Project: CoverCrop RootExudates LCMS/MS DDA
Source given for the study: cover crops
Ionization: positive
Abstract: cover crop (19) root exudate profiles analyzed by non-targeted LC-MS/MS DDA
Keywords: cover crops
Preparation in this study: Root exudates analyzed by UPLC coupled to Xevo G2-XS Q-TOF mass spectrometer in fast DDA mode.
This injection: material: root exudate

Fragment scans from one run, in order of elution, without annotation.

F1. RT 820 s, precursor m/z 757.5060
101.0691; 10000
171.0921; 8749
179.1386; 5626
259.2444; 5938
280.1516; 7498
281.0457; 6251
317.2472; 8749
341.0229; 6251
377.2445; 10000
415.0474; 6872
437.2749; 5626
447.3047; 6564
501.4011; 6872
503.3154; 7811
607.4243; 6251
669.9509; 6251
675.9415; 6251
716.5789; 9683
744.6368; 5938

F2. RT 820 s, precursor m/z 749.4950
101.0570; 5453
121.9574; 6060
321.1556; 10000
359.2039; 7879
373.9303; 5453
434.9944; 6060
441.5179; 5453
455.2774; 8181
472.4207; 5453
494.2990; 6665
584.5063; 7275
602.4456; 5758
621.3101; 10000
659.4985; 5758
676.3818; 6973
703.4447; 5758
705.5455; 6665

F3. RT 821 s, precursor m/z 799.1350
233.1819; 2999
263.2171; 2570
300.2943; 2570
318.1726; 3286
403.2039; 10000
463.3103; 2570
516.4033; 3715
717.5356; 5713
758.0047; 2570
771.5076; 3143
781.6194; 2570

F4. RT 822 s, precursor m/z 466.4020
86.0566; 369
87.0465; 720
89.0584; 388
96.0475; 461
100.1142; 369
114.0551; 10000
115.0428; 369
115.0514; 369
133.0883; 480
196.1319; 5283
196.1408; 5923
197.1338; 1107
197.1429; 498
198.1554; 591
211.1389; 443
218.1060; 572
219.0291; 517
243.1219; 443
266.1844; 369
385.1236; 351
385.3123; 424
424.2951; 332

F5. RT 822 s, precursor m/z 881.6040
89.0565; 665
117.0914; 735
311.3286; 770
325.2615; 630
339.1178; 630
518.4000; 630
627.8385; 839
638.5127; 630
781.2037; 630
801.5149; 735
839.5340; 700
881.6113; 10000

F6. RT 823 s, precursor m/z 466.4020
85.1074; 425
86.0621; 2058
87.0451; 239
93.0711; 239
111.0818; 266
114.0549; 10000
115.0405; 944
115.0459; 279
115.0591; 279
126.1383; 385
168.1357; 252
196.1347; 8989
197.1337; 266
214.1518; 279
240.0362; 252
259.1774; 531
263.1318; 279
328.2334; 398
332.2454; 239

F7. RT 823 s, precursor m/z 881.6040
117.0594; 1732
177.1138; 952
237.1089; 779
253.2869; 823
262.2026; 952
367.3433; 1169
402.0620; 1039
559.3184; 1169
593.4426; 866
644.7490; 1039
700.7603; 1126
711.5483; 952
797.1548; 996
810.4573; 866
817.4880; 1776
881.6088; 10000

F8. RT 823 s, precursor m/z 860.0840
246.0840; 509
290.0540; 509
369.2994; 697
442.3091; 1876
444.8257; 482
489.0391; 563
523.3871; 482
565.3956; 2815
778.9398; 992
785.1700; 482
819.4807; 482
825.5378; 563
830.0788; 670
860.0810; 10000

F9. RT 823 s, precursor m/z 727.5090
85.1027; 1240
106.0353; 1174
109.0602; 1240
127.1115; 1500
177.1161; 1174
234.1312; 1305
234.1765; 1370
251.1813; 1370
256.2816; 1500
302.2073; 1500
353.2116; 1697
359.3369; 1892
361.2060; 1174
370.3925; 1370
400.9790; 1500
479.2971; 1305
495.6857; 1240
561.3525; 1370
609.3445; 1436
647.4495; 1697
687.4412; 1305
727.5091; 10000

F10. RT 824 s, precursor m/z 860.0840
74.0949; 793
117.0885; 476
215.1481; 476
240.8518; 453
252.1957; 453
290.7256; 567
366.3287; 499
430.1001; 408
441.2907; 1270
475.2601; 453
602.5534; 567
737.6635; 431
787.0517; 408
801.9641; 703
819.2880; 453
828.5576; 453
860.0880; 10000

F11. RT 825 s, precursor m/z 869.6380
100.1190; 858
175.0976; 715
181.1286; 429
193.1094; 429
208.1317; 429
244.0982; 453
245.1041; 429
273.1890; 572
287.0916; 620
345.1875; 596
374.3395; 477
625.4915; 453
640.4802; 572
669.4624; 667
825.4308; 429
833.5520; 667
869.6417; 10000

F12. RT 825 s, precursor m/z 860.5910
198.1217; 626
198.1368; 797
240.2387; 569
476.9226; 569
563.0598; 569
583.3206; 853
670.9515; 512
798.6840; 682
820.9655; 512
833.5432; 540
833.6022; 540
843.5955; 1081
860.5997; 10000

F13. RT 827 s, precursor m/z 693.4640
109.1064; 748
177.1126; 539
213.1879; 898
310.2456; 1018
313.2700; 629
401.0719; 539
431.3711; 539
436.2637; 599
493.3272; 928
528.4267; 869
608.4062; 1108
649.2996; 659
659.4548; 539
693.4732; 10000

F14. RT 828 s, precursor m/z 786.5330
137.1259; 55
623.0696; 112
718.9907; 72
786.5391; 10000

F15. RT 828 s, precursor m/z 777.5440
101.0706; 708
164.0763; 515
257.0330; 429
341.0405; 708
418.4079; 429
446.1302; 386
494.3421; 429
589.4134; 451
596.5174; 1159
675.6667; 429
713.9470; 536
732.5632; 601
777.5543; 10000

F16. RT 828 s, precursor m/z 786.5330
207.0724; 61
238.1964; 54
586.5469; 59
731.7821; 56
779.3384; 102
786.5408; 10000

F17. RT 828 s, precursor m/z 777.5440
134.0814; 651
210.1210; 586
225.1307; 391
293.2039; 521
295.2255; 434
325.2807; 1194
347.2446; 434
356.0783; 651
357.0812; 434
370.3152; 391
422.2893; 608
424.8879; 434
536.9779; 629
589.4382; 391
637.4138; 456
663.4359; 434
696.9130; 521
725.7444; 586
737.5013; 499
777.5431; 10000

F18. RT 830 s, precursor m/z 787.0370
233.1702; 187
317.2458; 187
394.3992; 168
522.8097; 280
607.3688; 168
616.0560; 411
664.4694; 215
672.4082; 215
787.0375; 10000

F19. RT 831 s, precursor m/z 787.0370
173.0823; 4468
223.1460; 4682
233.1496; 5320
285.2310; 4256
309.2357; 3830
468.3844; 4468
557.9677; 4682
632.2899; 4256
664.4778; 5744
676.4738; 4256
679.4404; 4468
683.4833; 4042
700.9646; 8936
712.9911; 6172
765.8549; 10000
769.4246; 8724

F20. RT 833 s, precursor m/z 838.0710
100.1099; 400
124.0864; 360
131.1167; 740
255.1540; 360
465.3493; 580
532.0179; 460
617.3871; 400
621.3420; 680
749.5283; 580
751.9611; 400
753.6299; 400
815.5565; 400
838.0712; 10000

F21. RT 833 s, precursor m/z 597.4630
252.1605; 352
315.3215; 899
552.5061; 430
555.5178; 391
557.3618; 1056
558.3748; 469
597.4674; 10000

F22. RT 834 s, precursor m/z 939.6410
117.0834; 513
175.1350; 598
275.1263; 1510
291.2384; 570
311.3265; 570
402.1461; 513
443.1129; 741
790.1869; 826
790.4351; 1538
804.5392; 1254
881.8474; 627
939.6480; 10000

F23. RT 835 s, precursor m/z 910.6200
140.1184; 531
304.1846; 561
594.3254; 591
825.5982; 826
850.5585; 679
870.0452; 591
870.9402; 767
887.5845; 620
910.6286; 10000

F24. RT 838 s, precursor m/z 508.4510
100.1101; 821
100.1234; 737
101.1147; 421
135.1135; 400
164.1178; 442
165.1623; 421
170.1621; 421
194.1553; 484
207.1726; 484
209.0800; 505
239.2401; 421
240.2450; 421
252.2285; 421
252.2459; 1284
253.2378; 737
270.2448; 10000
271.2574; 2399
285.2981; 631
291.0342; 400
339.2379; 421
405.2479; 421
464.3829; 484

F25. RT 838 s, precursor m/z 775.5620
81.0305; 10000
207.1274; 6206
210.1477; 8278
264.2727; 7933
312.2299; 7587
320.1931; 7242
361.3101; 7587
374.3047; 6897
397.2175; 7933
429.0829; 8278
529.3426; 6206
553.0927; 6206
672.6630; 6897

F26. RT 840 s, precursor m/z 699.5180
133.0909; 2414
221.0652; 2183
279.0347; 2183
300.2394; 2874
442.2529; 2300
532.5295; 2069
534.9402; 2069
639.3113; 2183
650.4882; 10000
654.4659; 2069

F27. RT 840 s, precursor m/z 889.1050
212.9573; 538
291.2274; 860
355.0821; 726
531.3890; 565
633.4157; 699
652.5502; 511
687.5634; 484
848.9818; 968
889.1110; 10000

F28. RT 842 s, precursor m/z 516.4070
116.0596; 10000
212.0751; 4750
247.0490; 4500
371.1620; 5000
472.3305; 5250
498.3374; 4500

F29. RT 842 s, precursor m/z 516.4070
115.1123; 8000
216.1074; 7601
235.1796; 7601
429.1782; 9605
433.4486; 7601
436.1416; 10000
516.4006; 7601

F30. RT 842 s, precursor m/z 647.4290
128.1318; 4315
233.1863; 9411
356.1790; 3528
361.2068; 6665
477.3217; 3921
489.8252; 5097
516.1216; 4117
585.5280; 7843
597.6150; 4706
607.4390; 10000
615.5682; 3528
630.4836; 3528

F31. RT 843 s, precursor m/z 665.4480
267.1226; 10000
331.2027; 8573
385.3580; 6430
451.0444; 9287
495.1406; 9647
497.2080; 6787
572.4694; 7500
602.3828; 8573
609.4056; 6787
648.5913; 10000

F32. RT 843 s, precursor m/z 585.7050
133.0865; 8574
221.1447; 8574
252.1226; 7504
256.0764; 6430
264.1722; 7145
305.3084; 7504
306.1915; 7145
372.2235; 9289
421.3264; 6789
457.3127; 7504
512.3835; 6430
541.4688; 7145
543.2205; 10000
570.3922; 6789

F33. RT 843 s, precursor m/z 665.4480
59.0543; 10000
198.1449; 6379
261.1862; 3044
267.1185; 3769
274.1382; 4348
364.9720; 2608
397.1465; 3769
496.2713; 3189
511.3382; 4057
531.4836; 3478
576.8808; 3189
638.3962; 4057

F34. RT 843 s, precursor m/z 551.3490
89.0623; 4656
209.1158; 4656
329.1555; 3450
467.1051; 10000
520.4439; 3276

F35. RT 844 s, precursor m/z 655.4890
121.0998; 6475
170.1203; 7064
325.2112; 5589
432.2646; 10000
535.3940; 6767
591.1313; 5297
606.3976; 5297
615.4308; 6178
639.5229; 5589

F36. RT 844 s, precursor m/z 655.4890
265.1700; 7329
374.3081; 10000
388.2391; 3998
569.4854; 3998
570.4217; 4223
574.9686; 5999
611.5172; 3998
627.3611; 8667

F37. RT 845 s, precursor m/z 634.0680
95.0892; 9674
186.1257; 7420
312.1879; 10000
322.2109; 8065
357.1450; 5805
364.4022; 6450
378.2820; 10000
509.1152; 7739

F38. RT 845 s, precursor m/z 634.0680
295.2130; 8848
354.1191; 8463
369.2947; 9234
407.3250; 9234
465.8010; 10000
607.3670; 7311
607.3852; 9614
616.6370; 7691

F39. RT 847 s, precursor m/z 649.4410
163.1438; 432
175.1057; 886
283.2621; 756
573.5894; 1037
608.3750; 432
609.3655; 410
638.1442; 389
649.4456; 10000

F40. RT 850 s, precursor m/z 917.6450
309.2787; 526
351.2072; 585
360.0353; 526
582.6422; 818
593.4219; 614
618.5104; 1287
660.6581; 731
669.4697; 731
681.4850; 585
720.8293; 906
857.6611; 965
876.9843; 994
889.6223; 643
900.6013; 526
917.6514; 10000

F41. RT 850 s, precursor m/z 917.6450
309.1661; 472
333.2221; 499
341.2867; 577
685.3992; 499
768.2828; 551
812.9809; 630
873.3098; 708
917.6392; 10000

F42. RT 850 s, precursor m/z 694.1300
206.1290; 5406
283.1750; 6489
338.1742; 5137
339.1897; 6489
357.2231; 10000
434.2751; 5137
462.3069; 4867
558.4453; 9194
649.4620; 5406
649.4944; 6219

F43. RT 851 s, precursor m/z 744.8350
115.0786; 743
137.0993; 478
157.1245; 902
195.0085; 504
277.2107; 769
313.2784; 478
353.2223; 875
391.3090; 478
477.4086; 875
522.6152; 716
548.4897; 902
573.4868; 583
615.3828; 637
637.4070; 478
647.0025; 478
662.8588; 610
695.4744; 504
700.3389; 504
716.4920; 478
717.4472; 557
744.8409; 10000

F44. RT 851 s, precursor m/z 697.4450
355.1346; 3600
368.2444; 4398
397.1599; 4000
538.3600; 4801
566.5530; 4801
642.9271; 4199
643.3137; 10000
663.8064; 5602

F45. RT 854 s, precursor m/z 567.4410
133.1042; 7591
166.0367; 3332
215.1471; 4814
242.0643; 4628
262.2532; 3332
284.2534; 4073
322.2012; 3332
369.7576; 3518
378.9839; 5000
380.2490; 3887
401.3437; 3518
409.2726; 4814
417.4300; 6296
437.2778; 4814
438.2666; 3887
441.7045; 3704
447.3010; 10000
487.3259; 9256
562.3469; 3332
563.4114; 8335
564.3922; 4628

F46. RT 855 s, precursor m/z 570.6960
133.0853; 10000
177.1194; 8827
179.1374; 2824
217.0450; 2588
219.0812; 2118
268.2779; 2118
274.1207; 6474
285.0795; 2824
307.1076; 2942
371.2183; 5687
371.2318; 2118
372.2204; 3529
389.3383; 3178
436.3667; 4001
449.0504; 2118
465.2854; 2118
493.0729; 2471
552.5402; 3883

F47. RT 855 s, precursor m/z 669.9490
59.0463; 1881
131.0882; 1026
173.1184; 1255
186.1241; 1140
302.2609; 3135
334.9397; 1255
378.2327; 1198
406.2870; 1026
563.3805; 2053
630.3786; 1710
669.9575; 10000

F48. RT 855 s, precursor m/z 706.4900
243.1369; 4675
255.2287; 4033
375.1373; 3226
396.1922; 4675
397.0676; 3063
404.4826; 2902
438.7909; 3386
449.2774; 3709
452.2511; 3547
462.3113; 3709
505.3273; 7094
506.3445; 4516
518.3748; 3226
529.8072; 5805
561.3922; 9675
562.4238; 3226
605.4020; 3386
607.3924; 6772
616.3822; 3386
660.4063; 4675
664.4739; 4354
681.8737; 10000

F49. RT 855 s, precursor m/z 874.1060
95.0083; 580
114.1410; 522
357.0792; 406
471.0110; 464
507.3663; 348
827.4775; 348
844.5721; 406
846.6274; 387
856.4702; 367
874.1058; 10000

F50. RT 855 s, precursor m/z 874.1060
487.4720; 279
498.4088; 294
501.3483; 403
559.1758; 434
575.4185; 279
578.3309; 310
704.9646; 310
730.6672; 294
792.9736; 310
812.5993; 294
828.5585; 326
845.1030; 465
846.5980; 310
874.1016; 10000

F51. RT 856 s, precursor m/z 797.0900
143.1150; 4606
175.1295; 3334
233.1757; 3016
269.2870; 6191
375.2346; 4285
524.3266; 3652
626.8574; 4285
637.0241; 6828
714.9633; 6191
716.9484; 2857
757.4343; 2857
757.6257; 4762
762.6241; 3492
769.5069; 5715
797.0786; 10000

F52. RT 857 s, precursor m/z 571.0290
177.1099; 6050
357.1516; 10000
451.3918; 4738
459.7690; 7630
518.5882; 7105
559.8829; 5790

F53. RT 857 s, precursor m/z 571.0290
69.0754; 5160
89.0587; 4513
89.0641; 3837
100.0795; 10000
178.1192; 4513
223.1610; 7255
319.1479; 3063
341.2060; 2903
420.3961; 2903
477.3251; 6449
511.0482; 3224
526.3496; 2903
530.1083; 3709
530.4916; 2903

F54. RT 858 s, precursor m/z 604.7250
117.0933; 6978
175.1497; 10000
238.1620; 5114
252.0661; 4882
458.3685; 4649
528.5065; 5347
604.7217; 7447

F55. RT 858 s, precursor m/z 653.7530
131.0712; 8061
174.0157; 6774
221.0828; 6448
221.1017; 6774
245.2300; 5807
245.8858; 6448
307.2109; 6774
346.2102; 5807
380.1889; 8387
386.3481; 6774
441.3145; 5807
516.8269; 5807
534.3645; 7420
600.3817; 6774
600.4975; 10000
611.8447; 8061
623.3569; 7740
636.3654; 8061

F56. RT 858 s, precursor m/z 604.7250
107.9697; 5000
133.0870; 8055
198.1295; 5835
433.4556; 5000
541.2744; 9448
544.5214; 10000

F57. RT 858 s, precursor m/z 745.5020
206.1391; 441
333.2332; 465
415.0408; 441
435.2932; 832
439.4316; 490
475.3510; 490
489.0495; 710
623.5861; 1175
638.3000; 490
639.3578; 563
656.9292; 587
683.6559; 441
707.4607; 465
738.3408; 612
745.5023; 10000

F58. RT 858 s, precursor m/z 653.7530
142.9613; 10000
178.1360; 9671
221.0774; 7001
293.0103; 7999
377.1752; 6333
502.4466; 6669
562.3768; 7334
608.3768; 7334

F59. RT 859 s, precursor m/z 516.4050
119.0855; 9207
213.1590; 6840
216.1777; 8156
248.0613; 10000
334.1265; 5000
475.4303; 7104
506.9939; 6316

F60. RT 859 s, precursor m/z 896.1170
525.3002; 678
645.5356; 421
680.0115; 515
728.6301; 468
814.9778; 468
879.9267; 444
896.1047; 4985
896.1281; 10000

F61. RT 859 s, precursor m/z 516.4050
92.0585; 6045
235.0708; 6278
239.1008; 6744
245.0544; 7210
255.2281; 6045
319.1144; 4650
352.3843; 4650
374.9521; 6045
474.9993; 4883
480.0954; 6278
499.2162; 5350
516.3977; 10000

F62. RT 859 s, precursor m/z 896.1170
159.0717; 369
228.1996; 453
283.3088; 369
296.2357; 302
298.2393; 302
433.3718; 486
525.3604; 1174
534.0904; 503
543.5165; 436
636.7906; 402
796.3203; 302
810.9421; 352
811.6025; 453
820.7653; 419
859.7922; 302
865.9970; 385
896.1224; 10000

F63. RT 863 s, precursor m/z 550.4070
106.9658; 7306
199.0009; 7694
297.2179; 6922
304.1241; 8845
308.1435; 7694
321.1994; 8461
383.1657; 6922
447.3570; 10000
489.1162; 7306
492.3087; 6922
505.3108; 7694
533.3371; 8461
550.3999; 8845
